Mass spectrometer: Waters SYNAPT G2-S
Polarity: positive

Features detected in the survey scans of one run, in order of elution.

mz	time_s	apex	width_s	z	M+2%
182.237	779	4.5e2	9	-	-
115.741	780	1.0e3	14	-	-
180.469	780	8.2e2	27	-	-
114.125	780	7.8e2	10	-	-
115.291	780	7.3e2	21	-	-
115.360	780	7.2e2	16	-	-
182.807	780	6.3e2	20	-	-
114.105	780	6.0e2	24	-	-
180.436	780	5.8e2	14	-	-
284.331	780	4.7e2	16	-	-
115.563	780	4.5e2	9	-	-
182.140	781	6.6e2	5	-	-
182.128	781	6.5e2	9	-	-
115.881	781	5.6e2	12	-	-
116.739	781	5.0e2	17	-	-
115.223	781	4.8e2	15	-	-
182.874	781	4.7e2	19	-	-
114.228	781	4.1e2	23	-	-
182.765	782	8.5e2	17	-	-
182.905	782	6.3e2	8	-	-
115.375	782	6.2e2	4	-	-
115.636	782	5.8e2	27	-	-
182.304	782	5.8e2	8	-	-
115.629	782	5.8e2	17	-	-
115.938	782	5.0e2	11	-	-
182.181	782	4.7e2	12	-	-
180.548	782	4.1e2	17	-	-
182.598	783	7.3e2	7	-	-
180.505	783	6.1e2	20	-	-
114.012	783	6.0e2	22	-	-
182.696	783	5.5e2	10	-	-
115.721	783	5.1e2	17	-	-
116.673	783	5.0e2	12	-	-
115.447	783	5.0e2	23	-	-
180.387	783	4.2e2	6	-	-
115.180	783	4.1e2	15	-	-
115.684	784	9.6e2	4	-	-
114.046	784	7.9e2	16	-	-
182.176	784	5.9e2	17	-	-
182.274	784	4.6e2	9	-	-
